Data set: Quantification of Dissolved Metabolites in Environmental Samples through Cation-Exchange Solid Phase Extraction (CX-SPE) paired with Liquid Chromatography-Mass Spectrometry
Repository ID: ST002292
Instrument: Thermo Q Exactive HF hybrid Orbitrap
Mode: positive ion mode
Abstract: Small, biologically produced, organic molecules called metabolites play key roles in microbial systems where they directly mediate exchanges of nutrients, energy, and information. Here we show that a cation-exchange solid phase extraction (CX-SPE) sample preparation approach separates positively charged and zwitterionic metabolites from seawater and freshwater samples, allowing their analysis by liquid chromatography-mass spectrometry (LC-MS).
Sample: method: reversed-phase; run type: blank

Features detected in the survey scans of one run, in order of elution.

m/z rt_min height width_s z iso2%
157.134 0.92 9.3e4 1 - -
222.984 0.92 9.3e4 2 - -
240.033 0.92 9.2e4 2 - -
345.983 0.92 8.5e4 2 - -
115.029 0.92 7.9e4 1 - -
148.039 0.92 7.9e4 2 - -
113.028 0.92 7.7e4 2 - -
179.016 0.93 4.1e5 3 - -
110.526 0.93 3.8e5 2 - -
220.043 0.93 3.4e5 3 - -
97.076 0.93 2.7e5 2 - -
243.059 0.93 2.6e5 3 - -
218.005 0.93 2.3e5 2 - -
306.039 0.93 2.0e5 3 - -
154.086 0.93 1.6e5 4 - -
116.522 0.93 1.4e5 2 - -
259.032 0.93 1.2e5 3 - -
168.102 0.93 1.1e5 5 - -
193.061 0.93 7.9e4 2 - -
152.057 0.93 3.8e5 2 - -
131.039 0.93 3.6e5 3 - -
154.050 0.93 2.9e5 2 - -
197.027 0.93 2.5e5 3 - -
142.546 0.93 2.2e5 3 - -
119.531 0.93 2.1e5 3 - -
201.026 0.93 9.5e4 2 - -
115.539 0.93 9.2e4 1 - -
133.086 0.93 8.9e4 1 - -
207.012 0.93 8.5e4 4 - -
157.097 0.93 8.1e4 12 - -
128.071 0.94 4.8e5 3 - -
235.049 0.94 1.7e5 2 - -
134.071 0.94 1.6e5 4 - -
248.038 0.94 1.2e5 2 - -
333.993 0.94 9.8e4 2 - -
155.992 0.94 6.7e4 4 - -
145.097 0.94 4.0e5 2 - -
111.044 0.94 2.5e5 3 - -
110.522 0.94 1.3e5 3 - -
184.097 0.94 1.2e5 5 - -
114.964 0.94 7.2e4 157 - -
244.027 0.94 6.1e4 2 - -
244.064 0.95 1.6e5 2 - -
223.097 0.95 1.6e5 65 - -
167.079 0.95 1.5e5 2 - -
216.518 0.95 1.0e5 4 - -
150.078 0.95 7.9e4 2 - -
187.003 0.95 7.5e4 3 - -
117.960 0.95 7.2e4 21 - -
186.956 0.95 3.1e5 160 - -
188.563 0.95 2.4e5 13 - -
108.081 0.95 2.0e5 8 - -
141.091 0.95 1.6e5 6 - -
199.094 0.95 1.2e5 2 - -
225.524 0.95 9.8e4 4 - -
183.988 0.95 8.2e4 2 - -
237.051 0.95 8.1e4 2 - -
233.100 0.95 7.9e4 2 - -
148.522 0.95 7.1e4 3 - -
156.966 0.95 6.6e4 5 - -
123.055 0.96 4.4e5 2 - -
154.097 0.96 1.6e5 2 - -
100.040 0.96 1.4e5 4 - -
149.953 0.96 1.4e5 177 - -
156.040 0.96 1.0e5 8 - -
150.014 0.96 3.8e5 157 - -
185.042 0.96 3.4e5 5 - -
122.019 0.96 3.3e5 141 - -
185.559 0.96 6.9e4 5 - -
294.000 0.96 6.5e4 4 - -
237.075 0.96 6.4e4 4 - -
255.011 0.97 3.7e5 7 - -
128.019 0.97 3.4e5 6 - -
99.513 0.97 2.2e5 129 - -
165.046 0.97 1.9e5 7 - -
184.003 0.97 1.5e5 4 - -
184.986 0.97 1.1e5 122 - -
158.118 0.97 1.0e5 5 - -
110.009 0.97 9.9e4 7 - -
298.042 0.97 9.5e4 4 - -
232.928 0.97 8.2e4 3 - -
236.985 0.97 7.7e4 4 - -
167.548 0.97 3.0e5 6 - -
339.069 0.97 2.8e5 5 1 -
218.975 0.97 1.9e5 5 - -
237.031 0.97 1.9e5 5 - -
152.107 0.97 1.8e5 4 - -
157.047 0.97 1.7e5 4 - -
255.944 0.97 1.7e5 3 - -
147.031 0.97 1.7e5 18 - -
129.052 0.97 1.5e5 4 - -
100.025 0.97 1.4e5 181 - -
208.133 0.97 1.3e5 3 - -
337.017 0.97 1.3e5 2 - -
167.963 0.97 1.1e5 157 - -
151.950 0.97 1.1e5 20 - -
160.987 0.97 1.0e5 4 - -
237.000 0.97 9.5e4 16 - -
156.984 0.97 9.4e4 4 - -
180.990 0.97 9.2e4 85 - -
378.043 0.97 8.2e4 2 - -
188.128 0.97 7.8e4 4 - -
171.034 0.97 7.6e4 25 - -
152.036 0.97 7.4e4 6 - -
319.054 0.97 6.3e4 4 - -
169.097 0.98 2.4e5 3 - -
218.012 0.98 1.9e5 2 - -
230.048 0.98 1.6e5 2 - -
129.979 0.98 1.6e5 199 - -
165.055 0.98 1.1e5 2 - -
195.959 0.98 9.6e4 5 - -
218.984 0.98 9.0e4 5 - -
231.995 0.98 8.8e4 6 - -
203.139 0.98 8.3e4 4 - -
174.953 0.98 8.2e4 5 - -
167.090 0.98 7.6e4 4 - -
260.001 0.98 7.6e4 4 - -
153.949 0.98 6.7e4 21 - -
102.532 0.98 6.2e4 4 - -
273.955 0.98 6.1e4 2 - -
182.081 0.98 4.4e5 3 - -
150.055 0.98 2.8e5 3 - -
152.034 0.98 1.7e5 2 - -
338.012 0.98 1.2e5 2 - -
137.048 0.98 1.1e5 2 - -
147.990 0.98 9.9e4 26 - -
202.993 0.98 8.6e4 6 - -
130.526 0.98 7.5e4 4 - -
149.060 0.98 6.9e4 8 - -
137.060 0.98 6.2e4 9 - -
102.536 0.99 3.9e5 16 - -
162.007 0.99 2.1e5 166 - -
156.138 0.99 2.0e5 2 - -
159.113 0.99 2.0e5 4 - -
126.990 0.99 1.6e5 6 - -
174.149 0.99 7.7e4 2 - -
350.012 0.99 7.0e4 3 - -
110.522 0.99 1.5e5 3 - -
123.081 0.99 1.2e5 5 - -
99.014 0.99 9.9e4 8 - -
246.043 0.99 8.6e4 2 - -
141.102 0.99 8.5e4 4 - -
183.988 0.99 7.6e4 10 - -
139.087 0.99 7.3e4 4 - -
277.098 0.99 7.1e4 3 - -
279.030 0.99 6.8e4 4 - -
380.023 0.99 6.4e4 2 - -
142.086 1.00 3.6e5 4 - -
121.086 1.00 3.0e5 2 - -
222.112 1.00 2.8e5 3 - -
143.068 1.00 2.7e5 2 - -
156.066 1.00 2.4e5 3 - -
189.066 1.01 1.7e5 5 - -
103.076 1.01 7.8e4 2 - -
229.072 1.01 7.5e4 181 - -
228.032 1.01 3.6e5 2 - -
334.978 1.01 2.4e5 5 - -
106.066 1.01 1.3e5 3 - -
396.968 1.01 1.0e5 6 - -
323.503 1.01 1.0e5 3 - -
131.547 1.01 9.5e4 3 - -
135.067 1.01 7.7e4 2 - -
224.493 1.01 7.7e4 4 - -
261.144 1.01 6.6e4 5 - -
376.004 1.01 6.6e4 4 - -
230.139 1.01 6.5e4 4 - -
171.055 1.02 4.0e5 2 - -
164.045 1.02 2.3e5 5 - -
495.057 1.02 1.6e5 4 - -
186.113 1.02 1.5e5 4 - -
383.971 1.02 1.3e5 4 - -
294.979 1.02 1.2e5 4 - -
578.032 1.02 1.2e5 2 - -
224.983 1.02 1.0e5 4 - -
183.040 1.02 9.7e4 3 - -
345.004 1.02 8.1e4 3 - -
404.026 1.02 7.6e4 3 - -
355.018 1.02 7.6e4 4 - -
164.034 1.02 6.7e4 2 - -
524.995 1.02 4.6e5 3 1 -
327.980 1.02 3.7e5 4 - -
307.023 1.02 3.6e5 4 - -
302.488 1.02 3.2e5 3 2 -
345.990 1.02 3.1e5 4 - -
380.000 1.02 3.1e5 4 - -
400.037 1.02 2.8e5 3 - -
325.034 1.02 2.6e5 4 - -
348.050 1.02 2.3e5 4 - -
329.018 1.02 2.1e5 4 - -
505.950 1.02 2.0e5 4 - -
332.002 1.02 1.7e5 4 - -
355.976 1.02 1.7e5 4 - -
342.944 1.02 1.6e5 4 - -
483.968 1.02 1.5e5 3 - -
306.002 1.02 1.3e5 4 - -
461.030 1.02 1.3e5 4 - -
93.045 1.02 1.1e5 2 - -
315.957 1.02 1.0e5 4 - -
485.017 1.02 1.0e5 3 - -
142.061 1.02 9.1e4 2 - -
